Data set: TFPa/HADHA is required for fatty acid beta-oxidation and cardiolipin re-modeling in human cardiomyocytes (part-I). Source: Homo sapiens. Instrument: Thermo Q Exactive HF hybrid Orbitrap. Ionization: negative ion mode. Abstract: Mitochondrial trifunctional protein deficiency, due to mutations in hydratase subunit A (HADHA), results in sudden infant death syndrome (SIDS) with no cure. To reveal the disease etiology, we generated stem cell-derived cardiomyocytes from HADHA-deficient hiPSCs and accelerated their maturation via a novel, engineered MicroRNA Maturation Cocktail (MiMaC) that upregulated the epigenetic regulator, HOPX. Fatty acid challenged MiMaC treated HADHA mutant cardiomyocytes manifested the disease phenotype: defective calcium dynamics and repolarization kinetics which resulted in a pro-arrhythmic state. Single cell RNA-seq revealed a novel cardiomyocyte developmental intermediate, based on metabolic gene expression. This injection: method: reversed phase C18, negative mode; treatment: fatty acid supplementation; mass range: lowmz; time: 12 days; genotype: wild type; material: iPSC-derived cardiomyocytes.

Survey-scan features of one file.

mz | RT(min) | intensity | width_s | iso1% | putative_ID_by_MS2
139.006 | 4.76 | 1.9e6 | 5 | - |
115.919 | 4.76 | 1.7e6 | 5 | - |
159.975 | 4.76 | 1.3e6 | 3 | - |
358.151 | 4.76 | 1.2e6 | 36 | 20 |
491.360 | 4.78 | 3.9e6 | 5 | - |
449.313 | 4.78 | 1.1e6 | 6 | 34 |
790.562 | 4.80 | 5.7e6 | 8 | 48 |
887.567 | 4.82 | 8.2e6 | 4 | 53 | PI 38:3, C47H85O13P [M-H]-
913.583 | 4.82 | 3.9e6 | 3 | 58 | PI 40:4, C49H87O13P [M-H]-
720.498 | 4.82 | 2.7e6 | 3 | 49 | PE O-36:6, C41H72NO7P [M-H]-
840.577 | 4.83 | 3.4e7 | 4 | 51 |
826.562 | 4.83 | 7.3e6 | 4 | 50 |
746.514 | 4.83 | 5.1e6 | 3 | 48 |
763.598 | 4.83 | 1.3e6 | 5 | 55 | C41H84N2O8P-
837.551 | 4.85 | 1.6e6 | 4 | - |
838.561 | 4.87 | 2.4e7 | 5 | 46 |
866.593 | 4.89 | 4.7e6 | 4 | 54 | PC 38:5, C46H82NO8P [M+CH3COO]-
852.577 | 4.89 | 1.2e6 | 4 | 48 | PC 38:5, C46H82NO8P [M+HCOO]-
816.577 | 4.92 | 3.9e7 | 4 | 50 | PC 34:2, C42H80NO8P [M+CH3COO]-
802.562 | 4.92 | 7.4e6 | 4 | 53 |
863.567 | 4.92 | 5.0e6 | 3 | 62 | PI 36:1, C45H85O13P [M-H]-
594.511 | 4.93 | 1.3e6 | 3 | 46 |
738.509 | 4.95 | 1.3e7 | 3 | 50 | PE 36:4, C41H74NO8P [M-H]-
158.974 | 4.95 | 1.9e6 | 9 | 2 |
367.358 | 4.98 | 5.2e6 | 4 | 24 |
842.593 | 4.99 | 1.0e7 | 3 | 50 |
828.577 | 4.99 | 2.4e6 | 3 | 49 |
749.535 | 5.00 | 4.2e7 | 5 | 46 | PG 34:0, C40H79O10P [M-H]-
764.525 | 5.03 | 1.6e7 | 4 | 47 | PE 38:5, C43H76NO8P [M-H]-
313.079 | 5.03 | 1.6e6 | 3 | 18 |
239.059 | 5.03 | 1.1e6 | 3 | - |
567.511 | 5.04 | 1.0e7 | 4 | 42 | C34H67N2O4-
553.495 | 5.05 | 5.4e6 | 4 | 38 | C33H65N2O4-
100.932 | 5.05 | 1.4e6 | 14 | - |
789.549 | 5.06 | 1.3e7 | 11 | - |
714.509 | 5.06 | 3.6e6 | 4 | 44 | PE 34:2, C39H74NO8P [M-H]-
775.550 | 5.06 | 2.3e6 | 5 | 49 | PG 36:1, C42H81O10P [M-H]-
746.514 | 5.06 | 1.3e6 | 4 | 50 |
570.486 | 5.06 | 1.2e6 | 3 | 39 |
788.546 | 5.09 | 2.8e7 | 11 | - |
824.582 | 5.09 | 7.5e6 | 4 | 55 |
810.567 | 5.09 | 2.2e6 | 4 | 52 | C44H80NO7P [M+HCOO]-
828.577 | 5.09 | 2.0e6 | 4 | - |
790.552 | 5.10 | 3.9e6 | 11 | 23 |
814.562 | 5.10 | 3.8e6 | 4 | 45 | PS 38:2, C44H82NO10P [M-H]-
802.563 | 5.10 | 1.5e6 | 4 | 42 | C43H82NO10P [M-H]-
141.016 | 5.11 | 4.5e6 | 16 | - |
429.374 | 5.11 | 2.0e6 | 4 | 27 |
445.369 | 5.11 | 1.4e6 | 4 | 34 |
740.525 | 5.12 | 1.4e7 | 3 | 46 | PE 36:3, C41H76NO8P [M-H]-
158.974 | 5.12 | 5.8e6 | 4 | 3 |
100.932 | 5.12 | 4.2e6 | 4 | - |
134.893 | 5.12 | 3.0e6 | 2 | - |
772.529 | 5.12 | 1.5e6 | 4 | 57 | C45H76NO7P [M-H]-
899.603 | 5.12 | 1.3e6 | 3 | 49 | C49H89O12P [M-H]-
367.244 | 5.12 | 1.1e6 | 3 | 20 |
136.890 | 5.12 | 1.0e6 | 4 | - |
850.598 | 5.13 | 4.6e6 | 4 | 53 |
492.362 | 5.14 | 1.6e6 | 16 | - |
836.583 | 5.14 | 1.5e6 | 4 | 54 |
449.313 | 5.14 | 1.0e6 | 15 | - |
868.609 | 5.15 | 1.2e6 | 3 | 58 | PC 38:4, C46H84NO8P [M+CH3COO]-
800.582 | 5.17 | 1.5e6 | 3 | 42 | C42H80NO7P [M+CH3COO]-
826.598 | 5.18 | 5.7e6 | 3 | 52 | C46H85NO9P-
812.583 | 5.18 | 1.6e6 | 3 | 50 | C44H82NO7P [M+HCOO]-
722.514 | 5.24 | 9.1e7 | 4 | 47 | C41H74NO7P [M-H]-
852.613 | 5.24 | 1.7e6 | 5 | 53 | C46H84NO7P [M+CH3COO]-
789.614 | 5.25 | 6.0e6 | 4 | 52 | C41H83N2O6P [M+CH3COO]-
775.598 | 5.25 | 1.2e6 | 4 | 34 | SM 36:1;O2, C41H83N2O6P [M+HCOO]-
868.608 | 5.27 | 3.2e6 | 4 | 45 | PC 38:4, C46H84NO8P [M+CH3COO]-
100.932 | 5.27 | 2.4e6 | 6 | - |
748.530 | 5.29 | 7.9e7 | 5 | 46 | C43H76NO7P [M-H]-
840.577 | 5.32 | 9.6e6 | 3 | 50 |
792.577 | 5.32 | 3.0e7 | 4 | 46 |
778.562 | 5.32 | 5.6e6 | 4 | 43 |
473.400 | 5.33 | 8.0e6 | 4 | 34 | C31H53O3-
519.406 | 5.34 | 1.0e6 | 3 | 37 |
581.527 | 5.36 | 1.4e6 | 3 | 39 | C35H69N2O4-
698.514 | 5.37 | 1.4e7 | 2 | 43 | C39H74NO7P [M-H]-
818.593 | 5.38 | 6.5e7 | 5 | 48 |
804.577 | 5.38 | 9.6e6 | 5 | 49 |
774.545 | 5.38 | 5.3e6 | 4 | 53 | C45H78NO7P [M-H]-
751.548 | 5.38 | 2.7e6 | 3 | 23 |
766.540 | 5.41 | 1.7e7 | 4 | 46 |
724.530 | 5.41 | 1.3e7 | 4 | 44 | C41H76NO7P [M-H]-
790.541 | 5.41 | 2.7e6 | 4 | 52 |
740.525 | 5.41 | 2.1e6 | 4 | 43 | PE 36:3, C41H76NO8P [M-H]-
736.530 | 5.43 | 3.7e6 | 3 | 45 |
690.509 | 5.43 | 1.2e6 | 4 | - | PE 32:0, C37H74NO8P [M-H]-
868.609 | 5.46 | 8.1e6 | 4 | 51 | PC 38:4, C46H84NO8P [M+CH3COO]-
792.555 | 5.47 | 5.4e6 | 4 | 49 | PE 40:5, C45H80NO8P [M-H]-
854.593 | 5.47 | 1.8e6 | 4 | 56 | PC 38:4, C46H84NO8P [M+HCOO]-
536.505 | 5.47 | 3.0e6 | 3 | 38 |
596.526 | 5.48 | 3.9e7 | 3 | 39 | Cer 34:1;O2, C34H67NO3 [M+CH3COO]-
582.511 | 5.48 | 2.2e7 | 4 | 38 | C35H68NO5-
572.482 | 5.48 | 3.5e6 | 4 | 38 |
599.501 | 5.48 | 2.5e6 | 4 | 38 |
716.525 | 5.53 | 1.4e7 | 3 | 44 | PE 34:1, C39H76NO8P [M-H]-
844.608 | 5.53 | 1.2e7 | 7 | 54 | PC 36:2, C44H84NO8P [M+CH3COO]-
830.593 | 5.53 | 3.1e6 | 7 | 58 | PC 36:2, C44H84NO8P [M+HCOO]-
736.530 | 5.54 | 1.8e6 | 4 | 46 |
165.040 | 5.54 | 1.4e6 | 4 | - |
239.059 | 5.54 | 1.1e6 | 4 | - |
816.577 | 5.58 | 1.3e6 | 7 | 51 | PS 38:1, C44H84NO10P [M-H]-
766.540 | 5.58 | 6.6e7 | 4 | 46 |
158.974 | 5.58 | 3.1e6 | 11 | - |
622.542 | 5.58 | 2.9e6 | 3 | 40 |
100.932 | 5.58 | 2.2e6 | 6 | - |
608.527 | 5.59 | 1.4e6 | 4 | 37 | C37H70NO5-
742.541 | 5.61 | 1.2e7 | 8 | 49 |
792.555 | 5.61 | 3.0e6 | 4 | 55 | PE 40:5, C45H80NO8P [M-H]-
776.582 | 5.61 | 2.4e6 | 3 | 53 | PC O-32:1, C40H80NO7P [M+CH3COO]-
802.598 | 5.67 | 2.1e6 | 5 | 56 |
750.545 | 5.68 | 4.9e7 | 5 | 48 |
595.542 | 5.69 | 5.8e7 | 4 | - | C36H71N2O4-
598.517 | 5.69 | 6.4e6 | 4 | 41 |
571.498 | 5.69 | 4.0e6 | 4 | 32 |
724.530 | 5.69 | 2.3e6 | 4 | 39 |
695.504 | 5.69 | 2.1e6 | 5 | 56 |
100.932 | 5.69 | 2.0e6 | 7 | - |
581.527 | 5.71 | 3.9e7 | 4 | 38 | C35H69N2O4-
596.546 | 5.71 | 2.4e7 | 4 | 22 |
395.389 | 5.71 | 7.5e6 | 3 | 25 |
778.598 | 5.71 | 3.5e6 | 4 | 49 | C40H82NO7P [M+CH3COO]-
535.521 | 5.71 | 2.0e6 | 4 | 39 |
852.614 | 5.71 | 1.8e6 | 4 | 48 | C46H84NO7P [M+CH3COO]-
584.526 | 5.71 | 1.3e6 | 4 | 32 |
870.624 | 5.72 | 2.7e6 | 5 | 59 | PC 38:3, C46H86NO8P [M+CH3COO]-
776.561 | 5.75 | 6.6e6 | 4 | 50 | C45H80NO7P [M-H]-
804.614 | 5.75 | 5.6e6 | 4 | 44 |
790.598 | 5.75 | 2.0e6 | 4 | 53 |
674.514 | 5.76 | 3.6e6 | 4 | - | C37H74NO7P [M-H]-
753.564 | 5.78 | 1.9e6 | 4 | 23 |
675.518 | 5.78 | 1.6e6 | 5 | - |
610.542 | 5.81 | 2.7e7 | 3 | 42 | Cer 35:1;O2, C35H69NO3 [M+CH3COO]-
596.527 | 5.81 | 2.5e7 | 3 | 41 | C36H70NO5-
613.517 | 5.81 | 6.9e6 | 4 | 38 |
586.498 | 5.81 | 5.4e6 | 4 | 43 |
550.520 | 5.81 | 2.0e6 | 3 | 40 |
710.504 | 5.81 | 1.9e6 | 3 | 48 |
854.629 | 5.81 | 1.1e6 | 4 | 55 |
700.530 | 5.82 | 2.2e7 | 5 | 43 | C39H76NO7P [M-H]-
768.556 | 5.83 | 4.3e6 | 5 | 45 | PE 38:3, C43H80NO8P [M-H]-
750.545 | 5.87 | 7.1e7 | 4 | 48 | C43H78NO7P [M-H]-
158.975 | 5.87 | 4.2e6 | 9 | - |
100.932 | 5.87 | 3.0e6 | 7 | - |
776.561 | 5.89 | 4.3e6 | 4 | 50 | C45H80NO7P [M-H]-
726.546 | 5.91 | 9.7e6 | 5 | 48 | C41H78NO7P [M-H]-
817.646 | 5.92 | 1.7e6 | 4 | 51 | C43H87N2O6P [M+CH3COO]-
100.932 | 5.92 | 1.6e6 | 4 | - |
595.543 | 5.93 | 2.0e6 | 4 | 35 | C36H71N2O4-
609.558 | 5.93 | 1.8e6 | 4 | 38 | C37H73N2O4-
820.609 | 5.94 | 4.9e6 | 5 | 50 | PC 34:0, C42H84NO8P [M+CH3COO]-
806.593 | 5.94 | 1.8e6 | 5 | 45 |
869.677 | 5.99 | 1.6e6 | 4 | 57 | C49H94N2O8P-
100.932 | 5.99 | 1.2e6 | 1 | - |
794.572 | 6.01 | 1.3e7 | 4 | - | PE 40:4, C45H82NO8P [M-H]-
100.932 | 6.01 | 1.0e6 | 2 | - |
846.624 | 6.04 | 1.9e7 | 4 | 52 | PC 36:1, C44H86NO8P [M+CH3COO]-
768.556 | 6.04 | 1.0e7 | 4 | 49 | PE 38:3, C43H80NO8P [M-H]-
609.558 | 6.04 | 8.3e6 | 3 | 39 | C37H73N2O4-
795.575 | 6.04 | 6.7e6 | 4 | 27 |
832.609 | 6.04 | 5.5e6 | 5 | 51 |
595.543 | 6.04 | 5.1e6 | 3 | 34 |
141.016 | 6.05 | 4.7e6 | 50 | - |
239.059 | 6.06 | 1.2e6 | 4 | - |
675.521 | 6.09 | 1.5e6 | 5 | 44 |
409.405 | 6.10 | 1.2e6 | 5 | - |
718.540 | 6.11 | 9.7e6 | 4 | 45 | PE 34:0, C39H78NO8P [M-H]-
600.513 | 6.14 | 3.1e6 | 5 | 39 |
624.558 | 6.16 | 1.4e7 | 4 | 42 | C36H71NO3 [M+CH3COO]-
610.542 | 6.16 | 1.3e7 | 4 | 42 | C37H72NO5-
627.532 | 6.16 | 3.7e6 | 5 | 39 |
724.520 | 6.16 | 1.2e6 | 5 | 48 |
701.537 | 6.16 | 1.1e6 | 5 | 53 |
744.556 | 6.17 | 2.8e7 | 4 | 47 |
752.561 | 6.17 | 8.6e6 | 5 | 45 | C43H80NO7P [M-H]-
491.360 | 6.18 | 2.9e6 | 23 | 35 |
608.563 | 6.18 | 2.1e6 | 3 | 40 |
449.313 | 6.18 | 1.5e6 | 23 | 31 |
594.547 | 6.19 | 1.8e6 | 3 | 48 |
770.572 | 6.19 | 1.7e6 | 7 | 50 | PE 38:2, C43H82NO8P [M-H]-
158.974 | 6.21 | 3.4e6 | 9 | - |
651.521 | 6.24 | 1.7e6 | 4 | 46 |
158.975 | 6.27 | 4.1e6 | 8 | 3 |
778.577 | 6.31 | 1.8e7 | 5 | 49 | C45H81NO7P-
752.561 | 6.34 | 2.2e6 | 5 | 51 | C43H80NO7P [M-H]-
806.629 | 6.35 | 1.1e6 | 4 | 45 | C42H86NO7P [M+CH3COO]-
609.558 | 6.37 | 4.5e7 | 5 | 42 | C37H73N2O4-
623.574 | 6.37 | 4.4e7 | 5 | 42 | C38H75N2O4-
626.548 | 6.37 | 1.2e7 | 6 | 44 |
599.530 | 6.37 | 1.1e7 | 5 | 38 |
723.536 | 6.37 | 5.3e6 | 6 | - |
563.552 | 6.37 | 4.2e6 | 5 | 44 | C36H71N2O2-
725.541 | 6.37 | 1.0e6 | 6 | 23 |
127.000 | 6.39 | 1.1e6 | 42 | - |
724.539 | 6.41 | 2.8e6 | 6 | - |
702.545 | 6.42 | 5.0e6 | 4 | 46 | C39H78NO7P [M-H]-
780.592 | 6.42 | 2.2e6 | 4 | 51 |
100.932 | 6.47 | 3.5e6 | 9 | - |
